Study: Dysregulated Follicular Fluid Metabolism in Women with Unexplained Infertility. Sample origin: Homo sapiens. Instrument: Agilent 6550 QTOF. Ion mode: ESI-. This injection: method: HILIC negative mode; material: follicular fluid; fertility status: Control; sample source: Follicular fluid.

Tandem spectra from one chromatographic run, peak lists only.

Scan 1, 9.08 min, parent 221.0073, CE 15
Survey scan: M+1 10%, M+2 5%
130.977 = 18
131.983 = 3
132.973 = 3
133.958 = 1
148.987 = 100
149.985 = 16
150.986 = 13
167.859 = 7
168.858 = 2
203.827 = 5
205.825 = 3
221.007 = 29

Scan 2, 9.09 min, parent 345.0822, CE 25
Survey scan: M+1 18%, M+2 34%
107.028 = 13
115.085 = 7
116.922 = 7
117.021 = 8
118.028 = 18
118.979 = 15
119.014 = 77
121.013 = 8
122.037 = 11
130.974 = 15
132.994 = 7
134.017 = 22
137.023 = 10
137.051 = 11
145.011 = 6
145.061 = 8
146.077 = 6
155.028 = 14
168.037 = 9
217.043 = 12
224.030 = 21
237.038 = 6
245.044 = 7
245.093 = 23
246.035 = 9
248.968 = 26
253.032 = 51
257.015 = 9
261.016 = 6
274.877 = 12
276.993 = 9
289.907 = 15
292.075 = 10
301.853 = 7
303.110 = 11
345.082 = 100

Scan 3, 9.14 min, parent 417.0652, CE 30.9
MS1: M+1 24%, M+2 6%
106.036 = 5
107.032 = 11
108.017 = 6
119.011 = 11
123.082 = 4
130.977 = 3
134.011 = 3
146.002 = 3
146.019 = 6
153.057 = 3
160.835 = 4
166.079 = 3
171.962 = 4
192.020 = 3
208.023 = 5
209.045 = 7
226.973 = 5
248.069 = 3
252.072 = 4
287.081 = 6
299.116 = 3
300.083 = 8
300.797 = 3
301.087 = 3
302.049 = 3
309.141 = 4
312.978 = 6
329.043 = 8
329.086 = 100
329.851 = 4
330.084 = 22
347.100 = 4
347.859 = 3
362.134 = 4
366.990 = 3
380.735 = 3

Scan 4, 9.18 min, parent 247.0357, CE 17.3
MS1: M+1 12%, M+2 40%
100.021 = 37
107.053 = 61
111.085 = 16
115.000 = 100
117.013 = 69
119.041 = 51
125.909 = 56
127.023 = 88
136.922 = 36
146.936 = 53
150.987 = 73
157.050 = 30
160.062 = 36
167.980 = 48
175.035 = 89
178.986 = 84
203.811 = 61
210.961 = 58
228.958 = 15
230.951 = 43
232.052 = 92

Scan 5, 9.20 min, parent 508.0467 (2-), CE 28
116.926 = 5
185.113 = 4
199.160 = 5
210.047 = 5
285.391 = 5
296.045 = 4
309.546 = 5
329.726 = 4
338.543 = 5
360.056 = 7
362.081 = 5
393.062 = 5
393.585 = 4
405.537 = 6
406.571 = 5
407.075 = 4
407.568 = 5
408.048 = 5
420.068 = 29
420.517 = 5
420.572 = 22
421.574 = 4
428.568 = 7
435.218 = 6
459.088 = 6
592.576 = 5
811.128 = 6
812.136 = 12
813.139 = 6
814.138 = 4
839.132 = 9
840.136 = 100
840.984 = 10
841.071 = 11
841.138 = 58
842.142 = 22

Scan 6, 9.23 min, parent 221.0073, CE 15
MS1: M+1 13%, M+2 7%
111.042 = 7
120.004 = 3
121.028 = 3
123.899 = 8
125.056 = 3
126.901 = 2
130.977 = 18
131.905 = 4
132.913 = 7
132.973 = 3
134.900 = 3
143.860 = 2
147.871 = 4
148.987 = 100
149.986 = 14
150.009 = 4
150.992 = 5
151.879 = 6
154.019 = 2
154.989 = 3
166.837 = 4
166.860 = 8
167.855 = 3
168.835 = 2
168.856 = 7
168.876 = 1
177.017 = 3
183.845 = 4
185.008 = 5
185.231 = 1
193.879 = 2
201.832 = 3
203.826 = 36
204.811 = 3
205.826 = 3
221.007 = 41

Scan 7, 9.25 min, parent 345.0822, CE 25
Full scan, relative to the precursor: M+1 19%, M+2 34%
107.036 = 17
115.029 = 20
118.032 = 19
119.013 = 100
121.005 = 18
129.025 = 16
130.977 = 17
143.055 = 18
143.076 = 15
148.987 = 17
150.031 = 24
150.932 = 30
169.052 = 25
171.072 = 26
181.047 = 40
186.085 = 21
188.989 = 30
210.911 = 16
211.059 = 28
224.013 = 25
225.062 = 24
244.976 = 32
245.078 = 46
245.094 = 29
248.966 = 41
253.031 = 60
254.037 = 22
255.048 = 21
270.913 = 17
272.831 = 18
281.047 = 18
282.971 = 25
283.030 = 21
288.931 = 21
291.098 = 22
304.098 = 52

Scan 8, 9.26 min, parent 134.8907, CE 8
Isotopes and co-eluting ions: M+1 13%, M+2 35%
100.045 = 2
100.925 = 15
101.923 = 18
108.017 = 7
121.051 = 4
123.009 = 3
134.890 = 100

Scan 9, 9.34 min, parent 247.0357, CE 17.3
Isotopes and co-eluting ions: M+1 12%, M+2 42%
113.006 = 11
133.017 = 73
145.030 = 21
154.940 = 35
159.019 = 81
175.035 = 58
178.851 = 50
178.861 = 14
180.986 = 6
186.999 = 9
192.960 = 35
196.208 = 16
198.998 = 100
206.985 = 32
210.966 = 39

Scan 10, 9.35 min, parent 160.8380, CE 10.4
118.028 = 74
119.048 = 11
145.877 = 37
146.018 = 28
147.889 = 46
160.839 = 100

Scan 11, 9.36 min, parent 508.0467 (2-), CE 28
118.027 = 8
134.019 = 6
245.060 = 5
259.943 = 8
297.145 = 6
309.499 = 5
338.536 = 5
341.988 = 5
384.052 = 6
392.071 = 7
398.069 = 6
406.065 = 13
406.573 = 7
410.073 = 5
419.543 = 7
419.561 = 7
420.069 = 23
420.563 = 19
421.078 = 7
438.077 = 5
446.957 = 5
456.062 = 5
459.098 = 6
527.065 = 5
783.039 = 5
796.146 = 8
811.132 = 6
812.137 = 14
813.141 = 11
839.135 = 7
840.023 = 10
840.136 = 100
841.070 = 6
841.136 = 54
842.139 = 35
843.146 = 5

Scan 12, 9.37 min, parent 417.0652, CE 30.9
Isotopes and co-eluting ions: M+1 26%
102.034 = 3
106.029 = 9
107.035 = 18
115.044 = 4
119.014 = 11
120.014 = 4
125.095 = 5
132.854 = 6
160.038 = 5
189.018 = 3
193.047 = 5
194.054 = 3
202.054 = 6
209.043 = 3
210.047 = 4
222.049 = 4
224.029 = 3
226.950 = 3
228.841 = 3
238.042 = 3
248.024 = 3
297.041 = 7
300.078 = 8
301.068 = 3
316.128 = 4
319.005 = 4
329.032 = 4
329.087 = 100
330.090 = 33
331.091 = 5
347.088 = 4
356.039 = 5
359.278 = 4
360.844 = 4
373.050 = 3
384.262 = 4

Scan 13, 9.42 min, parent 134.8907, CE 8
100.919 = 25
101.920 = 12
107.047 = 14
134.890 = 100

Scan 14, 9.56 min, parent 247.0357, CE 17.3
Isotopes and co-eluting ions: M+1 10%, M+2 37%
134.043 = 46
154.941 = 36
175.031 = 26
185.099 = 6
193.965 = 77
196.901 = 41
216.906 = 24
228.881 = 20
228.923 = 100
228.950 = 58
229.919 = 16
230.918 = 45
231.922 = 50

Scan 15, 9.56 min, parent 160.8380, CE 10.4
118.021 = 30
143.860 = 24
145.884 = 11
160.839 = 100

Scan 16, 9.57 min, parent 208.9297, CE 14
101.003 = 8
115.029 = 3
120.939 = 20
120.970 = 2
136.038 = 11
136.913 = 3
136.933 = 29
137.933 = 10
138.929 = 15
146.950 = 7
150.872 = 12
151.017 = 14
154.906 = 4
154.945 = 100
155.942 = 11
156.940 = 29
158.125 = 3
164.993 = 6
168.849 = 9
172.951 = 12
174.948 = 25
175.031 = 16
192.953 = 40
192.993 = 3
193.961 = 10

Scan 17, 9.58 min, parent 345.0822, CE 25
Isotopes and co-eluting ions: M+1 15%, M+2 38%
105.068 = 7
108.989 = 9
112.040 = 3
114.090 = 7
114.928 = 5
115.025 = 7
119.013 = 42
121.020 = 13
122.026 = 3
141.866 = 3
149.008 = 7
195.059 = 3
211.048 = 4
217.100 = 3
224.034 = 4
225.037 = 14
232.896 = 5
237.025 = 7
238.033 = 3
241.107 = 3
245.092 = 31
246.092 = 5
248.966 = 10
253.028 = 6
263.101 = 3
274.873 = 100
275.858 = 8
276.061 = 5
276.084 = 5
276.870 = 14
284.836 = 4
291.089 = 7
292.813 = 3
292.885 = 44
293.075 = 4
345.080 = 30

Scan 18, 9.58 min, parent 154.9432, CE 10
136.933 = 100
136.978 = 4
137.933 = 13
137.999 = 1
138.929 = 28
139.036 = 3
139.888 = 2
139.925 = 4
154.943 = 5

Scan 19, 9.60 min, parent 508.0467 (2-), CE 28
138.064 = 4
154.944 = 6
227.198 = 4
236.968 = 8
251.044 = 5
253.980 = 6
254.976 = 23
317.088 = 5
359.999 = 4
362.048 = 4
371.893 = 4
405.551 = 5
406.072 = 7
406.562 = 4
420.029 = 7
420.070 = 36
420.562 = 8
420.925 = 6
421.071 = 7
437.042 = 6
439.039 = 4
472.779 = 5
490.786 = 9
491.793 = 6
493.203 = 20
795.150 = 5
796.151 = 11
797.144 = 4
811.129 = 4
812.146 = 5
839.124 = 6
840.137 = 100
840.993 = 4
841.133 = 42
842.139 = 19
843.146 = 4

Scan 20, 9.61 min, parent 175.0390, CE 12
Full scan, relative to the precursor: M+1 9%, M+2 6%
100.985 = 12
100.999 = 5
101.978 = 1
102.982 = 7
103.018 = 10
109.011 = 2
115.018 = 5
119.014 = 21
120.005 = 4
121.012 = 7
130.958 = 10
133.001 = 2
134.968 = 7
136.933 = 83
137.141 = 3
137.933 = 20
138.929 = 36
139.056 = 1
139.928 = 3
141.001 = 2
145.028 = 8
149.004 = 3
151.013 = 4
154.939 = 32
155.943 = 18
156.940 = 40
158.932 = 8
159.890 = 6
159.987 = 1
175.038 = 100

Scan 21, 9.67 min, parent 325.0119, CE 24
121.878 = 8
125.959 = 9
126.043 = 13
128.988 = 9
130.976 = 8
132.990 = 9
139.069 = 11
145.043 = 10
148.987 = 10
154.940 = 7
157.027 = 7
175.035 = 29
178.977 = 24
183.008 = 73
184.011 = 10
184.999 = 22
195.102 = 9
197.018 = 14
198.046 = 9
210.037 = 9
211.026 = 7
213.071 = 14
218.038 = 8
235.000 = 15
238.009 = 8
238.044 = 100
238.213 = 10
238.945 = 9
239.048 = 27
240.052 = 15
242.977 = 13
252.918 = 11
253.013 = 81
254.014 = 14
255.015 = 33
256.014 = 14

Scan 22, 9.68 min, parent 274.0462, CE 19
101.031 = 19
117.926 = 17
118.097 = 27
119.010 = 12
127.034 = 12
136.001 = 22
156.064 = 11
165.077 = 22
177.111 = 14
181.126 = 9
186.043 = 18
196.891 = 20
203.036 = 13
213.090 = 15
214.908 = 21
215.911 = 10
216.900 = 11
217.094 = 19
219.039 = 23
220.826 = 13
228.023 = 10
232.918 = 13
233.907 = 10
234.019 = 10
234.915 = 20
239.872 = 18
240.860 = 9
240.903 = 43
254.981 = 15
255.916 = 12
256.865 = 100
257.916 = 68
258.863 = 18
258.912 = 83
259.875 = 13
259.912 = 20

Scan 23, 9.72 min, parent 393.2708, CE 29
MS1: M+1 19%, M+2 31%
101.020 = 53
120.053 = 80
128.030 = 72
130.066 = 33
136.933 = 37
166.862 = 66
175.012 = 55
175.035 = 100
176.036 = 36
189.880 = 28
201.087 = 76
210.971 = 27
211.037 = 68
216.884 = 28
218.971 = 51
219.017 = 57
219.047 = 62
224.994 = 61
232.917 = 67
238.983 = 43
240.055 = 36
242.988 = 61
259.130 = 52
269.122 = 48
276.866 = 34
278.996 = 44
315.005 = 37
316.976 = 44
318.876 = 53
318.963 = 46
339.160 = 31
339.200 = 68
354.967 = 31
376.883 = 62
377.068 = 46
378.841 = 59

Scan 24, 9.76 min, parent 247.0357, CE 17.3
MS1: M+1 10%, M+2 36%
166.990 = 6
175.036 = 21
177.098 = 27
192.945 = 30
196.893 = 49
210.984 = 12
214.906 = 31
216.910 = 29
228.924 = 100
228.965 = 15
229.919 = 41

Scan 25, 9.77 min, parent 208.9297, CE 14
118.992 = 5
120.936 = 8
135.020 = 13
136.932 = 21
138.930 = 26
154.943 = 100
159.889 = 17
172.957 = 10
173.959 = 10
175.044 = 7
175.936 = 10
176.938 = 9
192.935 = 15
192.958 = 20
208.933 = 10

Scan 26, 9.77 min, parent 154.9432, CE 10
136.933 = 100
137.932 = 23
138.929 = 40
139.929 = 6
154.946 = 6

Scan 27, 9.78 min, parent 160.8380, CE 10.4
112.895 = 13
112.992 = 10
118.023 = 41
118.037 = 18
119.037 = 6
120.000 = 16
160.836 = 100

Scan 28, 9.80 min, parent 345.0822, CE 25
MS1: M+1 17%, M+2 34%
109.037 = 5
115.029 = 6
117.013 = 5
118.024 = 5
119.012 = 40
120.013 = 18
124.011 = 5
136.038 = 6
140.947 = 4
150.983 = 7
161.004 = 5
170.191 = 7
171.096 = 5
172.907 = 4
181.056 = 6
182.023 = 5
211.060 = 6
225.036 = 5
225.062 = 4
226.051 = 5
239.917 = 7
245.082 = 9
253.034 = 24
254.027 = 6
254.071 = 4
256.954 = 4
274.875 = 100
275.865 = 10
275.882 = 5
276.981 = 5
291.088 = 5
292.886 = 62
294.879 = 8
328.120 = 6
330.888 = 11
345.081 = 25

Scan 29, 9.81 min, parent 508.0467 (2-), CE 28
118.025 = 11
134.012 = 5
179.047 = 9
179.976 = 7
191.982 = 10
236.927 = 6
254.975 = 25
278.542 = 6
279.013 = 6
349.133 = 8
355.073 = 7
406.069 = 5
419.550 = 8
420.070 = 42
420.518 = 8
420.566 = 45
445.574 = 7
483.071 = 6
490.794 = 11
491.789 = 11
492.794 = 18
493.164 = 5
493.202 = 8
511.282 = 6
751.148 = 6
769.131 = 6
783.145 = 8
797.146 = 5
798.129 = 8
811.147 = 7
812.137 = 12
813.035 = 6
840.071 = 28
840.136 = 100
841.142 = 69
842.148 = 20

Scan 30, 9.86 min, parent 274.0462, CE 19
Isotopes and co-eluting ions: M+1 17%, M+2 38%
112.034 = 30
115.129 = 33
116.926 = 67
118.920 = 31
118.995 = 39
119.988 = 19
126.945 = 63
129.856 = 41
133.045 = 21
133.987 = 68
134.973 = 37
148.011 = 16
162.016 = 48
179.006 = 55
190.053 = 32
196.902 = 74
214.909 = 68
216.905 = 29
217.905 = 22
220.054 = 19
220.897 = 23
230.115 = 35
230.998 = 30
232.880 = 29
232.917 = 53
233.918 = 76
239.908 = 36
240.904 = 64
256.860 = 37
257.043 = 16
257.919 = 90
258.849 = 17
258.895 = 84
258.919 = 100
258.942 = 43
259.904 = 44

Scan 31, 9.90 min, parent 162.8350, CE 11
120.927 = 2
134.971 = 12
162.836 = 100

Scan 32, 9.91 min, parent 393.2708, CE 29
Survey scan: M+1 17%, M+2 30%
111.060 = 13
112.075 = 19
125.041 = 13
153.007 = 23
160.887 = 21
164.087 = 13
172.996 = 7
175.007 = 24
175.036 = 100
194.054 = 39
218.049 = 14
219.095 = 8
222.006 = 8
229.023 = 8
235.060 = 7
240.028 = 12
258.999 = 15
266.977 = 15
268.957 = 11
271.068 = 16
277.875 = 10
278.206 = 14
278.979 = 25
281.140 = 9
296.004 = 36
306.037 = 14
311.176 = 32
325.137 = 9
328.971 = 13
335.208 = 15
338.889 = 32
372.935 = 17
377.080 = 17
378.083 = 9
378.815 = 26
378.841 = 18

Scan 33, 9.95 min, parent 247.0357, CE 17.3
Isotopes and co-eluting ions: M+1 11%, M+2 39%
108.866 = 10
111.079 = 11
167.017 = 23
176.041 = 33
196.862 = 29
198.893 = 48
202.932 = 24
210.906 = 39
214.905 = 12
228.924 = 100
228.943 = 29
230.005 = 39
230.929 = 44

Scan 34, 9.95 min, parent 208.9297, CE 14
120.936 = 20
134.972 = 14
136.933 = 100
138.930 = 26
146.958 = 11
150.061 = 2
154.914 = 20
154.942 = 82
168.016 = 28
172.955 = 64
174.929 = 24
174.943 = 19
182.063 = 17
192.960 = 42

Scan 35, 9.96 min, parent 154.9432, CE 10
111.005 = 2
114.898 = 2
118.895 = 3
136.933 = 100
137.919 = 5
137.933 = 18
138.929 = 26
138.970 = 1
139.931 = 1
140.926 = 2
154.943 = 15

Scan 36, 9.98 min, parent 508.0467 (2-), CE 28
118.016 = 6
119.014 = 7
146.022 = 5
216.054 = 6
237.049 = 9
251.029 = 6
253.968 = 4
254.975 = 19
270.992 = 6
385.998 = 4
397.566 = 6
406.575 = 4
407.067 = 6
420.064 = 24
420.568 = 19
421.063 = 5
484.025 = 5
490.794 = 11
492.790 = 8
493.203 = 14
706.108 = 4
723.159 = 5
725.181 = 4
770.134 = 4
784.149 = 6
796.063 = 6
796.128 = 6
797.127 = 4
811.123 = 7
812.134 = 10
822.037 = 5
839.126 = 7
840.048 = 8
840.135 = 100
841.137 = 62
842.144 = 24

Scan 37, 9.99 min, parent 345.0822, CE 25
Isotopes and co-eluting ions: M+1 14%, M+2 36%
108.036 = 2
115.048 = 4
118.020 = 5
119.010 = 29
121.026 = 8
134.021 = 11
134.040 = 7
135.049 = 5
160.004 = 3
174.855 = 3
214.913 = 3
228.921 = 3
229.022 = 3
230.030 = 4
231.003 = 4
245.090 = 9
246.086 = 3
253.031 = 9
254.932 = 6
257.869 = 5
265.876 = 3
274.875 = 100
275.876 = 25
276.096 = 6
276.872 = 5
291.073 = 11
292.843 = 6
292.886 = 45
294.885 = 15
303.066 = 3
303.187 = 3
307.025 = 3
317.981 = 4
329.106 = 5
330.900 = 4
345.082 = 45

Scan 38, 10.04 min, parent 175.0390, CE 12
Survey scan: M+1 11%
100.922 = 5
101.002 = 14
101.977 = 4
103.021 = 5
116.995 = 10
117.046 = 5
119.013 = 16
120.023 = 2
121.001 = 3
130.963 = 5
132.975 = 3
132.993 = 17
133.013 = 8
133.991 = 3
134.029 = 4
134.973 = 25
136.933 = 100
137.926 = 13
138.929 = 72
139.932 = 22
140.914 = 5
143.017 = 9
145.028 = 13
146.023 = 3
154.942 = 68
155.944 = 22
156.938 = 43
156.963 = 1
157.938 = 2
158.945 = 6
159.006 = 6
159.881 = 1
175.037 = 77

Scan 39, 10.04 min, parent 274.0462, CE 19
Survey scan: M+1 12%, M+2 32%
105.015 = 11
114.012 = 25
128.108 = 7
143.042 = 5
159.056 = 13
172.102 = 12
174.051 = 10
177.054 = 11
202.011 = 9
202.048 = 45
214.073 = 10
214.909 = 51
215.911 = 16
216.915 = 8
217.906 = 10
220.861 = 11
222.987 = 14
223.082 = 13
232.923 = 6
233.902 = 8
234.040 = 15
234.915 = 18
236.909 = 19
238.848 = 12
238.892 = 5
240.904 = 18
256.864 = 47
257.288 = 5
257.813 = 15
257.880 = 18
257.918 = 38
258.828 = 5
258.914 = 100
258.950 = 8
259.915 = 10
260.038 = 9

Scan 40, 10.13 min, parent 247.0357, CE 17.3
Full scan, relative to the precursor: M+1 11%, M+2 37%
118.017 = 23
145.052 = 47
156.936 = 20
192.949 = 19
201.107 = 38
214.017 = 29
214.909 = 34
228.916 = 100
229.919 = 15
